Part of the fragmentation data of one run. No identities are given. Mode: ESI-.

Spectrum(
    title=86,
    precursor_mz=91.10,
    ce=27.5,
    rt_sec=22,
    MZ=[59.02, 70.95, 88.93, 90.95],
    ab=[20, 63, 29, 999]
)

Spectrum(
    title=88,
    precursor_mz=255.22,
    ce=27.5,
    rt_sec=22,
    MZ=[211.06, 217.10, 234.10, 235.88, 236.94, 237.84, 246.75, 255.34],
    ab=[343, 44, 101, 135, 999, 177, 53, 413]
)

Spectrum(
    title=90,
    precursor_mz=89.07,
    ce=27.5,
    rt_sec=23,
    MZ=[87.93, 89.02],
    ab=[81, 999]
)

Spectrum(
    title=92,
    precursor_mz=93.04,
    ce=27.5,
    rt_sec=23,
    MZ=[92.98],
    ab=[999]
)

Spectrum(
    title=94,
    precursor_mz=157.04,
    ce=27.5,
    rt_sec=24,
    MZ=[86.95, 95.09, 97.05, 100.92, 111.06, 112.91, 138.34, 139.10, 142.14, 156.99],
    ab=[6, 11, 13, 7, 11, 58, 17, 44, 8, 999]
)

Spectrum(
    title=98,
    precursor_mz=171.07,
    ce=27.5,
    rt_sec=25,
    MZ=[99.05, 125.08, 126.21, 127.15, 128.02, 140.07, 141.14, 151.98, 153.06, 171.06],
    ab=[20, 33, 91, 145, 22, 30, 19, 43, 152, 999]
)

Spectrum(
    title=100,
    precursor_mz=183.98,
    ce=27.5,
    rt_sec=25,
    MZ=[69.04, 88.99, 92.78, 100.94, 139.14, 140.11, 140.96, 155.16, 164.95, 165.94],
    ab=[214, 707, 186, 85, 999, 377, 148, 92, 602, 135]
)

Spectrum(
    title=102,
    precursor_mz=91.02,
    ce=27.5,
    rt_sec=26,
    MZ=[59.09, 70.89, 88.88, 90.96],
    ab=[41, 61, 35, 999]
)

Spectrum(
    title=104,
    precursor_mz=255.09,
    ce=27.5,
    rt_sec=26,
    MZ=[192.11, 193.09, 211.21, 235.92, 236.93, 254.98],
    ab=[134, 53, 132, 85, 999, 287]
)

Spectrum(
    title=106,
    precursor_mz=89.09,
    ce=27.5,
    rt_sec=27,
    MZ=[88.14, 88.95],
    ab=[92, 999]
)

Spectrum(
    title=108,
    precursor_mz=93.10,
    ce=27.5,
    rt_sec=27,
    MZ=[91.93, 92.91],
    ab=[32, 999]
)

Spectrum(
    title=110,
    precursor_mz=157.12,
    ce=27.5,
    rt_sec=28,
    MZ=[97.99, 112.96, 113.97, 116.99, 129.08, 138.00, 138.92, 157.03],
    ab=[6, 131, 9, 14, 11, 8, 46, 999]
)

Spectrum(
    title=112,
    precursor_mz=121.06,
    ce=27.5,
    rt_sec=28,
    MZ=[77.02, 120.95],
    ab=[21, 999]
)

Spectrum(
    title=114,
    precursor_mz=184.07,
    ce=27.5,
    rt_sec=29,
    MZ=[89.14, 97.01, 100.96, 112.90, 121.10, 139.04, 141.09, 155.18, 165.01, 175.82],
    ab=[978, 201, 201, 199, 187, 999, 550, 251, 597, 155]
)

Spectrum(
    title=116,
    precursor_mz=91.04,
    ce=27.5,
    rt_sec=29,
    MZ=[59.01, 71.00, 88.86, 91.01],
    ab=[53, 93, 27, 999]
)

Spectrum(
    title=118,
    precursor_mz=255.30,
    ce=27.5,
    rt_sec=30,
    MZ=[211.00, 235.90, 236.84, 237.87, 255.10],
    ab=[131, 215, 999, 135, 239]
)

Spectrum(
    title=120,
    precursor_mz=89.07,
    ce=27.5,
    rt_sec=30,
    MZ=[59.02, 88.93],
    ab=[5, 999]
)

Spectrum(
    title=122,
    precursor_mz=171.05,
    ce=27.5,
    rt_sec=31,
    MZ=[111.98, 124.99, 125.86, 126.93, 143.84, 152.36, 153.16, 154.09, 155.05, 171.16],
    ab=[32, 58, 34, 295, 23, 20, 161, 33, 25, 999]
)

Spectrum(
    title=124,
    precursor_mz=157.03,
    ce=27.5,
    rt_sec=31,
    MZ=[110.95, 112.90, 116.87, 128.06, 129.19, 137.96, 139.05, 157.00],
    ab=[25, 117, 15, 13, 20, 12, 32, 999]
)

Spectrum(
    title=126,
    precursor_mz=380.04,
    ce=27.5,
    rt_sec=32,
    MZ=[158.81, 281.99, 283.16, 360.84, 362.05, 363.08],
    ab=[116, 999, 89, 41, 183, 43]
)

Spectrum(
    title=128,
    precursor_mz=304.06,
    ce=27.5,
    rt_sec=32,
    MZ=[113.00, 145.93, 156.89, 242.11, 285.25, 286.06],
    ab=[70, 159, 448, 132, 65, 999]
)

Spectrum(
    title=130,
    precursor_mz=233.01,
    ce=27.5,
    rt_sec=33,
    MZ=[144.93, 171.03, 215.00],
    ab=[999, 168, 48]
)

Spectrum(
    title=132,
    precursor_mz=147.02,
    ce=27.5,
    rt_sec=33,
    MZ=[129.06, 146.92],
    ab=[999, 103]
)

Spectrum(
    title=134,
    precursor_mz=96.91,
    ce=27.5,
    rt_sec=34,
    MZ=[79.02, 97.05],
    ab=[11, 999]
)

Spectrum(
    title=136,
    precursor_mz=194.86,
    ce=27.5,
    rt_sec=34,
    MZ=[96.96, 176.92],
    ab=[56, 999]
)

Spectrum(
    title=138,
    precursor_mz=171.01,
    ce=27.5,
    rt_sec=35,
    MZ=[78.86],
    ab=[999]
)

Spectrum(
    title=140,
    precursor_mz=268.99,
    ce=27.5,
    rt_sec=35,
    MZ=[170.96],
    ab=[999]
)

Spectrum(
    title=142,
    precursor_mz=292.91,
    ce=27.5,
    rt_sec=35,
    MZ=[194.84],
    ab=[999]
)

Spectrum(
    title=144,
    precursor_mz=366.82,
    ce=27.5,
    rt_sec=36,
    MZ=[268.98],
    ab=[999]
)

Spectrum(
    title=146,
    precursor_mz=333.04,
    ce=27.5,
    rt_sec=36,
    MZ=[152.89, 241.00],
    ab=[999, 631]
)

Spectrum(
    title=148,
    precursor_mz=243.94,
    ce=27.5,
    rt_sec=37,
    MZ=[96.98, 145.95, 181.24, 181.97, 199.05, 199.85],
    ab=[358, 999, 80, 252, 132, 150]
)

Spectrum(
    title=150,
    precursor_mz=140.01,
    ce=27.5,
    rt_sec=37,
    MZ=[78.93, 139.94],
    ab=[999, 676]
)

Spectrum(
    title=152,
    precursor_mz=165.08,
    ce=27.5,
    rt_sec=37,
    MZ=[74.95, 129.01, 146.92, 164.97],
    ab=[77, 365, 999, 125]
)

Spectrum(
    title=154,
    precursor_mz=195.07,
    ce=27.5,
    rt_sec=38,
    MZ=[98.99, 128.86, 158.94, 176.95],
    ab=[51, 999, 170, 336]
)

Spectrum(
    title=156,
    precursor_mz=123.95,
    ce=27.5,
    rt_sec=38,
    MZ=[124.06],
    ab=[999]
)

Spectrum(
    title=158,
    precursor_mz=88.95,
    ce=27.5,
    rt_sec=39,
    MZ=[88.03, 89.02],
    ab=[154, 999]
)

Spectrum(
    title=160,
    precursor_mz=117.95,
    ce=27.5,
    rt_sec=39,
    MZ=[73.00, 74.03, 118.09],
    ab=[10, 51, 999]
)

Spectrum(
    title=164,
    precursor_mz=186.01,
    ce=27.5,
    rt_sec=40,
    MZ=[92.06, 117.97, 122.94, 123.98, 140.83, 147.10, 148.08, 165.97, 166.99, 168.04],
    ab=[261, 470, 198, 258, 331, 467, 355, 373, 999, 435]
)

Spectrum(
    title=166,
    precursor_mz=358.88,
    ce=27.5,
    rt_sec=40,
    MZ=[170.95, 178.92, 220.85, 242.07, 272.89, 273.86, 274.93, 288.90, 296.86, 314.86],
    ab=[91, 101, 295, 129, 371, 999, 261, 104, 158, 79]
)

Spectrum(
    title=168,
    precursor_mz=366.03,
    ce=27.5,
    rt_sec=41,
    MZ=[143.05, 178.92, 184.09, 185.06, 186.06, 276.04, 280.13, 280.94, 307.08, 321.00],
    ab=[58, 999, 87, 330, 157, 127, 63, 59, 64, 68]
)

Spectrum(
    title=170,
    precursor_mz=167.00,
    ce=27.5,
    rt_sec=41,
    MZ=[123.85, 166.89],
    ab=[139, 999]
)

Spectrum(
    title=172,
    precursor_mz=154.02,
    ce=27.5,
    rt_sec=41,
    MZ=[92.98, 108.03, 108.98, 110.00, 135.92, 137.00, 153.93],
    ab=[14, 11, 31, 27, 231, 230, 999]
)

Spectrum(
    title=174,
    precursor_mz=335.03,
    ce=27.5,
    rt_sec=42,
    MZ=[166.96],
    ab=[999]
)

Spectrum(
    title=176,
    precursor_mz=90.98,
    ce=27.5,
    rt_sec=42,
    MZ=[59.05, 71.00, 89.06, 91.11],
    ab=[18, 25, 29, 999]
)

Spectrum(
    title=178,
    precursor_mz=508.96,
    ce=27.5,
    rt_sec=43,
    MZ=[166.93],
    ab=[999]
)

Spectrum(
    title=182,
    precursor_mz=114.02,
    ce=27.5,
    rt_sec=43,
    MZ=[113.08, 114.10],
    ab=[10, 999]
)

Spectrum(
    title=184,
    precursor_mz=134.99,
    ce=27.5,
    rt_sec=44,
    MZ=[91.01, 134.97],
    ab=[999, 118]
)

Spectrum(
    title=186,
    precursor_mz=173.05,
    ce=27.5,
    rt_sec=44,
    MZ=[130.96, 155.99],
    ab=[999, 136]
)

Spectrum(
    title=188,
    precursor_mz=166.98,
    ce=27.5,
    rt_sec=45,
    MZ=[106.94, 123.89, 166.94],
    ab=[47, 387, 999]
)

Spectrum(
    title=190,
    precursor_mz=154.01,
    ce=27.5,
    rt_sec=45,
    MZ=[92.96, 108.90, 110.05, 118.00, 136.01, 136.93, 153.97],
    ab=[18, 22, 20, 10, 225, 215, 999]
)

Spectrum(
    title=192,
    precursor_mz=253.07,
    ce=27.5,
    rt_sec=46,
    MZ=[89.03, 91.01, 100.90, 113.02, 118.81, 131.05, 143.00, 150.85, 160.93, 179.01],
    ab=[271, 125, 341, 244, 304, 99, 366, 119, 494, 999]
)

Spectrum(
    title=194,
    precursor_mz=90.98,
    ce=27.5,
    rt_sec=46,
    MZ=[58.95, 70.97, 88.92, 91.04],
    ab=[50, 67, 32, 999]
)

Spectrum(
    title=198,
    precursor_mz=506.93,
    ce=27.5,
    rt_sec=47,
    MZ=[253.12],
    ab=[999]
)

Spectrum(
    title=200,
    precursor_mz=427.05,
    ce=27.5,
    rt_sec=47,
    MZ=[131.07, 172.99],
    ab=[51, 999]
)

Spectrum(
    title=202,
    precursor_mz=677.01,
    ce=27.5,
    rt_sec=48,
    MZ=[280.82, 341.08, 425.04, 484.89, 503.01],
    ab=[54, 310, 155, 44, 999]
)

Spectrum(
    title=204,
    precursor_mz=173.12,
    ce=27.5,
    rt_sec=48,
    MZ=[130.98, 155.01, 173.02],
    ab=[999, 62, 253]
)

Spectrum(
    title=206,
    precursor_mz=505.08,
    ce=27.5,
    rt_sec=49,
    MZ=[160.92, 178.95, 180.01, 323.08, 324.10, 340.95, 341.93, 425.03, 425.89, 485.99],
    ab=[87, 342, 170, 218, 490, 504, 999, 86, 221, 89]
)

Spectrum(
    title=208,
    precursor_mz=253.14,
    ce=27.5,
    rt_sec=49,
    MZ=[89.01, 91.01, 100.94, 112.95, 118.95, 130.88, 143.01, 150.90, 160.88, 178.90],
    ab=[289, 222, 581, 309, 302, 121, 385, 225, 999, 936]
)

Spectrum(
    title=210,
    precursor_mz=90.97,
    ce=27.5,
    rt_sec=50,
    MZ=[58.99, 70.98, 88.85, 90.93],
    ab=[54, 67, 40, 999]
)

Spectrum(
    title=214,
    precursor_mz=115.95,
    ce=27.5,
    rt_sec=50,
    MZ=[116.09],
    ab=[999]
)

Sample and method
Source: Rattus norvegicus
Acquired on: Thermo Q Exactive Orbitrap
Run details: method: negative mode, reversed phase C18-PFP; material: brain tissue; chromatography: Reversed phase; ACE Excel 2 C18-PFP (100 x 2.1mm, 2um)
Study: Cocaine administration and withdrawal
